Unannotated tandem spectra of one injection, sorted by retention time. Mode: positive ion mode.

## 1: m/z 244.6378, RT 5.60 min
81.0697 (75), 82.0759 (102), 91.0581 (99), 131.0921 (75), 133.1046 (75), 136.1221 (84), 167.0799 (75), 203.1164 (102), 204.1082 (111), 213.0751 (159), 215.1178 (183), 217.0615 (84), 224.1234 (861), 224.2415 (111), 225.1148 (90), 233.0603 (78), 233.1285 (504), 242.1353 (999)

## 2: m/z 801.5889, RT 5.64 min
159.1170 (53), 185.1278 (26), 195.1379 (28), 199.1493 (37), 245.1556 (42), 273.1839 (31), 313.2163 (26), 337.2511 (48), 355.2634 (999), 356.2654 (230), 357.2741 (60), 373.2734 (761), 374.2759 (156), 389.2693 (48), 390.2723 (28), 391.2828 (171), 392.2829 (41), 465.2523 (24)

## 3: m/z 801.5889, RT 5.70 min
159.1184 (60), 175.1466 (38), 215.1819 (52), 225.1693 (38), 247.1711 (37), 273.1856 (52), 337.2560 (63), 355.2637 (999), 356.2688 (190), 357.2743 (58), 373.2731 (881), 374.2777 (178), 389.2731 (39), 391.2841 (201), 392.2866 (124), 409.2923 (65), 413.2665 (41), 801.5933 (45)

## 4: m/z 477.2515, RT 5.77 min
139.0816 (30), 175.1502 (45), 180.0982 (34), 255.0962 (29), 395.2274 (57), 413.2396 (117), 431.2459 (356), 432.2584 (59), 433.2524 (29), 449.2554 (999), 450.2595 (180), 451.2618 (41), 453.2497 (39), 467.2753 (42), 474.3236 (29), 475.2355 (36), 475.3321 (59), 477.2506 (207)

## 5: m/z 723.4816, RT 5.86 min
135.1180 (57), 137.0619 (36), 145.1002 (30), 161.1339 (35), 189.1642 (35), 221.1532 (38), 275.1994 (48), 321.2620 (46), 331.1911 (34), 339.2698 (45), 357.2790 (999), 358.2824 (287), 359.2867 (63), 373.2771 (36), 375.2889 (147), 376.2998 (35), 391.2817 (36), 723.4912 (33)

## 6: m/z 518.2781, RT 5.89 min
395.2206 (220), 413.2375 (305), 414.2371 (175), 421.1241 (47), 431.2478 (401), 432.2551 (133), 449.2547 (547), 450.2605 (188), 465.2522 (58), 467.2657 (445), 468.2871 (68), 493.2507 (63), 495.2630 (999), 496.2670 (95), 513.2745 (74), 514.2880 (47), 515.3869 (70), 516.3596 (92)

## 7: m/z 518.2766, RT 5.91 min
121.0277 (85), 133.1025 (106), 395.2251 (327), 413.2374 (590), 414.2344 (163), 431.2498 (530), 432.2439 (103), 447.2425 (92), 449.2553 (942), 450.2599 (148), 467.2693 (472), 468.2706 (155), 493.2470 (128), 495.2618 (999), 496.2732 (309), 515.2968 (211), 516.3032 (126), 516.3666 (99)

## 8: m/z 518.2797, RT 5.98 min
95.0869 (158), 159.1109 (151), 177.1237 (195), 185.1301 (115), 211.1401 (144), 247.1613 (115), 337.2480 (134), 390.1691 (236), 413.2401 (280), 431.2467 (375), 447.2501 (136), 449.2540 (568), 467.2671 (341), 495.2610 (999), 496.2633 (122), 515.2708 (154), 515.3311 (119), 516.3265 (273)

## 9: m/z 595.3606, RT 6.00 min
159.0812 (63), 180.1008 (999), 181.1060 (113), 188.0699 (139), 303.1666 (289), 305.1849 (409), 337.2529 (83), 541.3474 (126), 559.3547 (104), 560.3567 (112), 561.3524 (53), 575.3153 (55), 577.3638 (110), 578.3748 (61), 592.3166 (81), 592.3554 (97), 592.3870 (72), 593.3494 (240)

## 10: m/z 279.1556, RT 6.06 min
81.0725 (132), 95.0881 (106), 106.0672 (70), 136.1227 (92), 146.1085 (66), 149.1310 (59), 163.1537 (68), 184.1022 (62), 190.0924 (68), 211.0719 (71), 225.1354 (117), 238.1437 (62), 243.2192 (66), 254.1582 (66), 255.1534 (73), 255.9603 (71), 275.1014 (60), 279.1536 (999)

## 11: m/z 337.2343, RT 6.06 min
81.0735 (161), 91.1085 (114), 124.1140 (225), 136.0460 (136), 151.0762 (139), 163.1491 (128), 201.1675 (196), 219.0997 (143), 241.1019 (111), 258.1054 (118), 267.1383 (128), 273.1966 (153), 293.1504 (114), 301.2167 (168), 321.2558 (150), 335.2230 (300), 335.2985 (114), 337.2320 (999)

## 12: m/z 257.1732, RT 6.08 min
136.0926 (132), 147.1158 (245), 165.1272 (432), 171.0905 (135), 173.7922 (98), 181.0121 (132), 182.0703 (98), 207.8883 (135), 211.1280 (107), 216.1281 (113), 221.0993 (120), 229.1435 (999), 230.1427 (211), 233.1323 (150), 237.1405 (331), 238.2375 (123), 239.2008 (165), 257.1768 (294)

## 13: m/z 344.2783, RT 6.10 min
85.0309 (249), 112.1092 (128), 128.1422 (200), 133.1124 (118), 136.1226 (121), 144.1008 (114), 145.0631 (118), 155.0718 (111), 196.1511 (107), 197.0813 (124), 214.0986 (111), 242.1631 (107), 285.2005 (166), 322.1484 (121), 326.1807 (121), 333.1650 (135), 342.3342 (149), 344.2762 (999)

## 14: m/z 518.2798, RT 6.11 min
355.2610 (102), 389.2715 (66), 391.2865 (57), 395.2261 (190), 413.2355 (308), 414.2413 (135), 431.2465 (543), 432.2552 (106), 449.2593 (467), 450.2571 (94), 467.2702 (290), 468.2674 (65), 495.2623 (999), 496.2658 (210), 497.2752 (65), 513.2877 (55), 515.3545 (89), 516.3367 (92)

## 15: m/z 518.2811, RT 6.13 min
353.2437 (111), 391.2881 (109), 395.2288 (233), 413.2362 (645), 414.2389 (283), 431.2474 (711), 449.2546 (435), 450.2637 (167), 467.2681 (646), 468.2716 (121), 495.2653 (999), 496.2711 (300), 497.2773 (134), 503.3378 (114), 515.3444 (320), 516.2668 (118), 516.3594 (168), 518.2863 (199)

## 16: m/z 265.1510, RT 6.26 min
95.0870 (589), 127.1090 (589), 131.1486 (624), 131.9762 (999), 147.0447 (500), 153.0735 (482), 176.0832 (749), 177.0021 (518), 181.0682 (482), 217.0743 (571), 220.1593 (785), 233.1263 (874), 236.2532 (571), 244.1239 (606), 245.1376 (910), 253.1032 (518), 254.1489 (981), 258.1456 (589)

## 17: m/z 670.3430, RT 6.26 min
174.0747 (105), 222.1367 (61), 275.1980 (67), 286.1881 (61), 302.1957 (818), 303.2033 (75), 305.1876 (67), 323.2495 (84), 355.2570 (60), 371.2415 (94), 391.2794 (74), 398.2455 (74), 413.2724 (146), 436.2406 (81), 521.2932 (62), 667.4046 (86), 668.4783 (67), 670.3466 (999)

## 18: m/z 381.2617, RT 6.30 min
94.0309 (61), 118.0795 (65), 139.0786 (63), 145.0975 (59), 158.1005 (68), 159.1149 (95), 177.1617 (59), 193.1157 (86), 217.1217 (63), 241.1948 (57), 267.1863 (74), 345.2495 (181), 347.2543 (103), 365.2656 (80), 379.2068 (70), 379.2405 (156), 379.2853 (59), 381.2586 (999)

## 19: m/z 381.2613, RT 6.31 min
107.0460 (97), 117.0739 (91), 148.0809 (100), 149.0989 (91), 189.1278 (161), 206.0343 (91), 225.1583 (100), 292.1290 (94), 327.2432 (118), 333.1905 (91), 345.2395 (91), 358.1444 (97), 361.2354 (94), 361.7357 (125), 363.2582 (140), 379.2231 (176), 379.3004 (100), 381.2583 (999)

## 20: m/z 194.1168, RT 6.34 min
109.0012 (137), 114.9713 (76), 135.0121 (58), 135.0466 (371), 149.0844 (123), 173.1334 (72), 176.1508 (119), 184.1882 (130), 194.1194 (999)

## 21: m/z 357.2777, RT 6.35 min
81.0684 (100), 119.0882 (180), 121.1065 (100), 135.1176 (217), 145.1004 (241), 161.1302 (108), 163.1458 (116), 175.1515 (118), 181.1177 (122), 185.1293 (134), 195.1384 (142), 215.1781 (114), 221.1527 (219), 259.1686 (100), 261.1913 (112), 309.2530 (124), 355.2607 (722), 357.2742 (999)

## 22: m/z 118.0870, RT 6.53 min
100.1139 (90), 101.0632 (75), 101.9995 (100), 118.0855 (999)

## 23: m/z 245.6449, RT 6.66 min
79.0572 (116), 84.0908 (138), 91.0528 (134), 121.1039 (121), 123.0381 (108), 124.8449 (103), 163.1468 (112), 170.1087 (116), 179.0975 (159), 184.0835 (129), 197.0799 (159), 217.0824 (134), 225.1356 (999), 226.7958 (142), 229.1576 (233), 234.1384 (194), 237.1403 (108), 239.0578 (112)

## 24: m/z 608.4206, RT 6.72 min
247.1672 (84), 357.2788 (918), 358.2826 (186), 359.2854 (51), 395.2256 (105), 411.2633 (59), 413.2355 (292), 414.2370 (105), 431.2448 (463), 432.2481 (147), 447.2450 (68), 449.2573 (581), 450.2599 (114), 467.2676 (240), 468.2698 (57), 599.4164 (108), 599.9143 (65), 608.4199 (999)

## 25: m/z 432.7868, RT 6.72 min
175.1478 (58), 247.1666 (136), 249.1812 (58), 275.2034 (53), 357.2776 (999), 358.2812 (195), 395.2254 (256), 396.2288 (47), 403.2690 (250), 403.7690 (100), 412.2718 (735), 412.7772 (229), 413.2370 (617), 414.2439 (77), 421.2784 (648), 421.7798 (264), 422.2795 (132), 431.2457 (790)

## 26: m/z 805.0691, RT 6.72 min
329.2424 (61), 347.2574 (38), 357.2778 (455), 358.2817 (114), 410.3251 (84), 411.2182 (44), 413.2653 (222), 414.2681 (63), 415.2806 (999), 416.2845 (206), 431.2457 (58), 433.2921 (183), 449.2583 (92), 467.2682 (62), 607.4070 (37), 608.4213 (397), 608.9223 (280), 609.4243 (130)

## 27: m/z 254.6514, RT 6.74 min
95.0886 (136), 144.0617 (105), 164.0746 (97), 177.0843 (223), 178.0898 (278), 184.0936 (312), 185.0470 (110), 187.1451 (144), 189.9031 (139), 195.1070 (97), 211.0638 (115), 213.1147 (97), 216.1249 (131), 225.1321 (999), 234.1375 (855), 241.0704 (121), 242.1293 (97), 246.1477 (178)

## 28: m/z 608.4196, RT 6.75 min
189.1647 (48), 215.1797 (42), 339.2731 (45), 357.2784 (856), 358.2821 (245), 359.2898 (44), 395.2290 (88), 413.2360 (232), 414.2422 (60), 431.2464 (342), 432.2506 (116), 449.2564 (380), 450.2563 (119), 467.2675 (151), 468.2718 (44), 599.4145 (136), 599.9233 (57), 608.4219 (999)

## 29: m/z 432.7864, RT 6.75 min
119.0879 (62), 135.1184 (94), 275.2013 (84), 357.2773 (999), 358.2858 (167), 394.2626 (94), 395.2236 (210), 403.2666 (369), 403.7678 (70), 412.2726 (849), 412.7782 (356), 413.2368 (522), 413.2801 (98), 414.2386 (114), 421.2817 (626), 421.7812 (284), 431.2483 (772), 432.7873 (70)

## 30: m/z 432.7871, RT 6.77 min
135.1179 (62), 357.2774 (999), 358.2806 (315), 395.2249 (257), 396.2238 (58), 403.2688 (338), 403.7703 (140), 404.2683 (58), 412.2745 (820), 412.7757 (305), 413.2366 (553), 413.2756 (170), 414.2429 (150), 415.2821 (73), 421.2774 (735), 421.7808 (189), 422.2823 (94), 431.2492 (550)

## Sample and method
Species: Mus musculus
Instrument: maXis
Method: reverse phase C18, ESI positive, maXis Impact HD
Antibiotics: none
Material: feces
Extract: ethanol-water (9:1)
Time: 5 months
Treatment: high-fat diet
Strain: FVB
Health: NASH driven HCC, TGFbrko
Project: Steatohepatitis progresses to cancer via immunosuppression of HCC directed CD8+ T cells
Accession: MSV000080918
